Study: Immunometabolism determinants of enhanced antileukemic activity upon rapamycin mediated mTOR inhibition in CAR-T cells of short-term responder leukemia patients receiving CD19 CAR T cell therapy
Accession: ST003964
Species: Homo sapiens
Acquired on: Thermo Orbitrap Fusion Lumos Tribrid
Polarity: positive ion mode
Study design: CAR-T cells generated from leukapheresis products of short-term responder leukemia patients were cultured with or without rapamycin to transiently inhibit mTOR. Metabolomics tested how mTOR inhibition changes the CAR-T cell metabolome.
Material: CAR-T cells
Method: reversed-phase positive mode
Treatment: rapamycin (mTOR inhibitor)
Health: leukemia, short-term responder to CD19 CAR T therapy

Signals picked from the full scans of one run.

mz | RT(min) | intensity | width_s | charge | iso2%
813.6844 | 17.05 | 6.1e5 | 26 | - | -
756.5533 | 17.05 | 4.3e5 | 14 | 1 | -
469.2042 | 17.05 | 3.2e5 | 5 | - | -
253.1050 | 17.05 | 3.1e5 | 16 | - | -
555.3142 | 17.05 | 3.1e5 | 9 | - | -
850.5947 | 17.05 | 3.1e5 | 14 | - | -
455.4289 | 17.05 | 2.9e5 | 6 | - | -
440.2339 | 17.05 | 2.7e5 | 5 | - | -
475.1945 | 17.05 | 2.7e5 | 4 | - | -
199.0965 | 17.05 | 2.6e5 | 10 | - | -
443.2624 | 17.06 | 2.9e5 | 10 | - | -
675.5437 | 17.07 | 7.0e5 | 32 | - | -
223.9886 | 17.08 | 1.8e6 | 38 | - | -
782.5680 | 17.08 | 4.3e5 | 14 | - | -
787.6688 | 17.08 | 3.7e5 | 15 | - | -
153.9933 | 17.08 | 3.2e5 | 28 | - | -
190.9792 | 17.08 | 3.0e5 | 17 | - | -
296.1556 | 17.08 | 2.8e5 | 9 | - | -
398.1869 | 17.08 | 2.7e5 | 10 | - | -
459.2573 | 17.08 | 2.7e5 | 6 | - | -
112.9667 | 17.09 | 6.9e5 | 24 | - | -
559.3093 | 17.09 | 2.9e5 | 12 | - | -
475.2516 | 17.10 | 2.9e5 | 9 | - | -
178.9908 | 17.11 | 3.2e5 | 23 | - | -
676.5471 | 17.11 | 3.1e5 | 21 | - | -
499.2882 | 17.11 | 2.8e5 | 6 | - | -
434.2749 | 17.11 | 2.7e5 | 7 | - | -
161.0961 | 17.12 | 2.9e5 | 14 | - | -
522.3554 | 17.17 | 2.9e5 | 9 | - | -
195.9935 | 17.21 | 7.5e5 | 48 | - | -
119.0136 | 17.21 | 5.2e5 | 22 | - | -
154.9669 | 17.21 | 2.7e5 | 41 | - | -
496.3397 | 17.27 | 4.4e5 | 12 | - | -
165.9829 | 17.32 | 7.6e5 | 50 | - | -
126.9720 | 17.32 | 4.5e5 | 46 | - | -
173.0302 | 17.36 | 3.5e5 | 45 | - | -
150.0142 | 17.36 | 2.8e5 | 48 | - | -
147.0309 | 17.38 | 3.3e5 | 31 | - | -
113.9636 | 17.39 | 2.0e6 | 20 | - | -
132.0036 | 17.41 | 4.9e5 | 51 | - | -
826.5962 | 17.41 | 3.1e5 | 4 | - | -
110.0200 | 17.42 | 1.2e6 | 30 | - | -
128.9507 | 17.49 | 1.5e6 | 9 | - | -
352.2329 | 17.50 | 3.5e5 | 42 | - | -
334.2224 | 17.50 | 3.3e5 | 56 | - | -
112.0179 | 17.53 | 1.5e6 | 6 | - | -
125.9862 | 17.56 | 1.0e6 | 4 | - | -
125.9862 | 17.60 | 9.9e5 | 5 | - | -
110.0200 | 17.61 | 1.3e6 | 27 | - | -
138.9953 | 17.63 | 3.6e5 | 71 | - | -
112.0179 | 17.64 | 1.1e6 | 16 | - | -
145.0353 | 17.65 | 8.4e5 | 56 | - | -
118.0862 | 17.67 | 1.1e6 | 9 | - | -
123.0804 | 17.68 | 1.3e6 | 15 | - | -
139.9879 | 17.69 | 1.3e6 | 2 | - | -
111.9844 | 17.70 | 8.5e5 | 14 | - | -
115.9640 | 17.70 | 5.0e5 | 3 | - | -
115.9640 | 17.75 | 4.6e5 | 4 | - | -
125.9862 | 17.77 | 9.9e5 | 16 | - | -
118.0863 | 17.82 | 1.2e6 | 12 | - | -
115.9641 | 17.84 | 4.9e5 | 7 | - | -
111.9844 | 17.86 | 9.1e5 | 10 | - | -
130.9664 | 17.88 | 1.2e6 | 2 | - | -
143.0396 | 17.88 | 4.7e5 | 31 | - | -
114.9715 | 17.89 | 4.4e5 | 23 | - | -
199.9755 | 17.89 | 4.1e5 | 16 | - | -
111.9844 | 17.91 | 1.0e6 | 7 | - | -
201.9756 | 17.91 | 2.7e5 | 16 | - | -
184.0031 | 17.92 | 3.2e5 | 17 | - | -
138.0914 | 17.95 | 1.7e6 | 4 | - | -
172.9564 | 17.98 | 6.1e5 | 27 | - | -
258.8866 | 17.99 | 1.5e6 | 8 | 1 | -
282.9104 | 17.99 | 7.4e5 | 10 | - | -
114.9715 | 17.99 | 4.8e5 | 6 | - | -
241.8840 | 17.99 | 3.5e5 | 9 | - | -
286.8817 | 17.99 | 3.0e5 | 9 | - | -
115.9640 | 18.00 | 3.6e5 | 3 | - | -
138.0914 | 18.01 | 1.6e6 | 28 | - | -
118.0863 | 18.03 | 1.0e6 | 8 | - | -
123.0804 | 18.04 | 8.3e5 | 6 | - | -
112.0179 | 18.04 | 5.9e5 | 4 | - | -
114.9715 | 18.04 | 5.0e5 | 2 | - | -
115.9641 | 18.04 | 4.3e5 | 4 | - | -
100.5100 | 18.06 | 4.6e5 | 6 | - | -
130.9664 | 18.08 | 1.6e6 | 12 | - | -
111.9844 | 18.09 | 1.1e6 | 8 | - | -
118.0862 | 18.09 | 1.0e6 | 2 | - | -
139.0179 | 18.09 | 3.4e5 | 9 | - | -
125.9862 | 18.10 | 9.1e5 | 9 | - | -
112.0180 | 18.10 | 5.8e5 | 8 | - | -
114.9715 | 18.10 | 5.5e5 | 4 | - | -
115.9641 | 18.11 | 3.8e5 | 5 | - | -
100.5100 | 18.13 | 4.3e5 | 4 | - | -
130.9664 | 18.14 | 1.9e6 | 4 | - | -
118.0863 | 18.14 | 1.1e6 | 4 | - | -
125.9862 | 18.14 | 8.4e5 | 4 | - | -
123.0804 | 18.17 | 7.4e5 | 12 | - | -
143.0396 | 18.18 | 5.6e5 | 18 | - | -
102.0339 | 18.18 | 5.5e5 | 5 | - | -
100.5100 | 18.19 | 4.4e5 | 11 | - | -
115.9641 | 18.19 | 4.2e5 | 7 | - | -
111.9844 | 18.20 | 1.1e6 | 7 | - | -
110.0201 | 18.20 | 9.7e5 | 15 | - | -
125.9862 | 18.20 | 8.2e5 | 2 | - | -
114.9715 | 18.20 | 5.8e5 | 7 | - | -
145.0353 | 18.22 | 6.8e5 | 69 | - | -
102.0338 | 18.22 | 4.8e5 | 5 | - | -
204.9668 | 18.23 | 7.0e5 | 84 | - | -
227.9830 | 18.23 | 5.5e5 | 92 | - | -
118.0863 | 18.24 | 1.2e6 | 8 | - | -
158.9567 | 18.25 | 4.3e5 | 4 | - | -
303.8839 | 18.26 | 1.6e6 | 68 | - | -
114.9715 | 18.28 | 6.4e5 | 4 | - | -
158.0029 | 18.29 | 1.5e6 | 59 | - | -
111.9844 | 18.30 | 1.1e6 | 6 | 1 | -
139.0179 | 18.30 | 3.3e5 | 7 | - | -
149.9561 | 18.31 | 3.6e5 | 51 | - | -
167.9820 | 18.32 | 3.8e5 | 84 | - | -
112.0179 | 18.34 | 4.5e5 | 4 | - | -
111.9844 | 18.36 | 1.1e6 | 4 | - | -
118.0863 | 18.37 | 1.3e6 | 15 | - | -
111.0202 | 18.37 | 1.0e6 | 6 | - | -
125.9863 | 18.37 | 8.5e5 | 11 | - | -
102.0339 | 18.37 | 5.1e5 | 15 | - | -
115.9641 | 18.37 | 4.1e5 | 5 | - | -
114.9715 | 18.39 | 6.4e5 | 6 | - | -
130.0079 | 18.39 | 4.7e5 | 67 | - | -
130.9664 | 18.40 | 2.0e6 | 16 | - | -
111.9844 | 18.40 | 1.2e6 | 4 | - | -
125.9862 | 18.43 | 8.0e5 | 5 | - | -
139.0179 | 18.43 | 3.1e5 | 5 | - | -
130.9664 | 18.44 | 2.0e6 | 8 | - | -
114.9715 | 18.44 | 6.4e5 | 9 | - | -
110.0200 | 18.45 | 6.9e5 | 5 | - | -
112.0179 | 18.46 | 4.1e5 | 5 | - | -
111.9844 | 18.51 | 1.0e6 | 7 | - | -
138.0913 | 18.51 | 7.6e5 | 2 | - | -
115.9641 | 18.51 | 4.0e5 | 8 | - | -
139.0179 | 18.52 | 2.9e5 | 4 | - | -
138.0913 | 18.54 | 7.7e5 | 5 | - | -
139.9822 | 18.55 | 1.5e6 | 24 | - | -
110.0200 | 18.56 | 6.2e5 | 6 | - | -
125.9862 | 18.57 | 8.9e5 | 9 | - | -
130.9664 | 18.59 | 1.9e6 | 7 | - | -
111.9844 | 18.59 | 9.5e5 | 3 | - | -
114.9715 | 18.59 | 6.2e5 | 5 | - | -
130.0079 | 18.60 | 4.2e5 | 6 | - | -
275.8888 | 18.61 | 4.1e5 | 64 | - | -
102.0338 | 18.61 | 4.0e5 | 6 | - | -
111.9684 | 18.62 | 3.3e5 | 76 | - | -
139.9822 | 18.65 | 1.8e6 | 6 | - | -
111.0202 | 18.66 | 7.9e5 | 9 | - | -
110.0200 | 18.66 | 6.0e5 | 10 | - | -
115.9641 | 18.66 | 3.8e5 | 17 | - | -
114.9715 | 18.67 | 6.2e5 | 5 | - | -
139.9822 | 18.70 | 1.7e6 | 4 | - | -
125.9862 | 18.70 | 8.2e5 | 5 | - | -
111.9844 | 18.72 | 8.8e5 | 5 | - | -
130.9664 | 18.73 | 1.9e6 | 10 | - | -
114.9715 | 18.74 | 5.9e5 | 3 | - | -
130.0079 | 18.74 | 4.8e5 | 13 | - | -
138.0914 | 18.75 | 6.0e5 | 5 | - | -
111.9683 | 18.77 | 2.9e5 | 5 | - | -
125.9862 | 18.78 | 8.7e5 | 8 | 1 | -
118.0863 | 18.79 | 1.3e6 | 5 | - | -
111.0202 | 18.81 | 6.8e5 | 5 | - | -
110.0200 | 18.81 | 4.9e5 | 7 | - | -
114.9715 | 18.83 | 5.8e5 | 4 | - | -
138.0913 | 18.84 | 5.8e5 | 4 | - | -
100.5100 | 18.86 | 3.6e5 | 13 | - | -
111.9844 | 18.87 | 7.9e5 | 51 | - | -
102.0338 | 18.89 | 3.5e5 | 4 | - | -
123.0804 | 18.91 | 5.0e5 | 13 | - | -
110.0201 | 18.93 | 4.3e5 | 20 | - | -
111.0202 | 18.96 | 6.4e5 | 10 | - | -
125.9862 | 18.97 | 8.4e5 | 5 | - | -
114.9715 | 18.97 | 6.3e5 | 16 | - | -
138.0913 | 18.97 | 4.5e5 | 2 | - | -
130.0079 | 18.97 | 4.3e5 | 7 | - | -
111.9684 | 18.97 | 3.2e5 | 10 | - | -
102.0339 | 18.97 | 2.9e5 | 13 | - | -
125.9863 | 19.00 | 9.3e5 | 5 | - | -
130.0079 | 19.02 | 4.4e5 | 3 | - | -
123.0403 | 19.02 | 3.3e5 | 4 | - | -
122.0964 | 19.03 | 1.5e6 | 18 | - | -
123.0804 | 19.05 | 4.9e5 | 7 | - | -
111.0202 | 19.07 | 6.0e5 | 4 | - | -
138.0914 | 19.08 | 4.7e5 | 11 | - | -
115.9641 | 19.08 | 3.7e5 | 25 | - | -
118.0863 | 19.09 | 1.4e6 | 19 | - | -
125.9862 | 19.09 | 8.5e5 | 2 | 1 | -
100.5100 | 19.09 | 3.0e5 | 8 | - | -
123.0403 | 19.10 | 3.6e5 | 10 | - | -
118.0863 | 19.15 | 1.5e6 | 7 | - | -
114.9715 | 19.15 | 6.1e5 | 7 | - | -
100.5100 | 19.17 | 2.9e5 | 5 | - | -
130.9664 | 19.18 | 1.7e6 | 5 | - | -
125.9863 | 19.18 | 8.8e5 | 9 | - | -
130.0079 | 19.18 | 4.4e5 | 4 | - | -
102.0339 | 19.18 | 2.9e5 | 15 | - | -
111.0202 | 19.19 | 5.3e5 | 9 | - | -
123.0804 | 19.19 | 4.8e5 | 4 | - | -
111.9683 | 19.21 | 2.8e5 | 5 | - | -
100.5099 | 19.22 | 3.1e5 | 5 | - | -
138.0914 | 19.26 | 3.9e5 | 13 | - | -
110.0200 | 19.27 | 3.2e5 | 3 | - | -
130.9664 | 19.28 | 1.7e6 | 11 | - | -
125.9862 | 19.28 | 8.1e5 | 4 | - | -
111.0202 | 19.28 | 5.0e5 | 12 | - | -
110.0200 | 19.34 | 3.2e5 | 4 | - | -
130.0079 | 19.35 | 4.1e5 | 2 | - | -
111.9683 | 19.35 | 2.9e5 | 10 | - | -
114.9715 | 19.36 | 5.8e5 | 24 | - | -
110.0200 | 19.38 | 2.7e5 | 4 | - | -
118.0862 | 19.39 | 1.4e6 | 7 | - | -
125.9862 | 19.39 | 8.8e5 | 5 | - | -
123.0804 | 19.40 | 5.0e5 | 4 | - | -
130.0079 | 19.41 | 4.8e5 | 7 | - | -
145.0352 | 19.44 | 4.0e5 | 5 | - | -
138.0913 | 19.45 | 3.5e5 | 2 | - | -
123.0403 | 19.47 | 3.0e5 | 9 | - | -
111.0202 | 19.48 | 4.5e5 | 4 | - | -
145.0352 | 19.48 | 4.3e5 | 2 | - | -
100.5100 | 19.49 | 2.7e5 | 8 | - | -
130.9664 | 19.53 | 1.6e6 | 14 | - | -
130.0079 | 19.53 | 4.2e5 | 9 | - | -
145.0353 | 19.53 | 4.0e5 | 22 | - | -
123.0804 | 19.56 | 4.6e5 | 8 | - | -
111.9683 | 19.59 | 2.7e5 | 7 | - | -
118.0863 | 19.60 | 1.4e6 | 16 | - | -
123.0403 | 19.61 | 2.8e5 | 2 | - | -
111.0202 | 19.64 | 3.9e5 | 4 | - | -
123.0804 | 19.65 | 4.8e5 | 5 | - | -
130.0079 | 19.65 | 4.2e5 | 2 | - | -
137.1325 | 19.65 | 2.8e5 | 3 | - | -
130.9664 | 19.66 | 1.5e6 | 10 | - | -
130.9663 | 19.68 | 1.5e6 | 2 | - | -
111.9844 | 19.69 | 4.0e5 | 4 | - | -
111.0202 | 19.70 | 3.5e5 | 7 | - | -
118.0862 | 19.72 | 1.4e6 | 4 | - | -
123.0804 | 19.73 | 4.6e5 | 8 | - | -
130.0079 | 19.75 | 4.1e5 | 9 | - | -
140.9821 | 19.77 | 2.9e5 | 12 | - | -
100.5100 | 19.77 | 2.7e5 | 16 | - | -
111.9844 | 19.79 | 4.0e5 | 2 | - | -
137.1325 | 19.79 | 3.1e5 | 9 | - | -
123.0804 | 19.83 | 4.6e5 | 8 | - | -
111.9844 | 19.83 | 4.0e5 | 7 | - | -
130.0079 | 19.84 | 4.1e5 | 7 | - | -
140.9820 | 19.88 | 2.7e5 | 4 | 1 | -
130.9664 | 19.91 | 1.4e6 | 2 | - | -
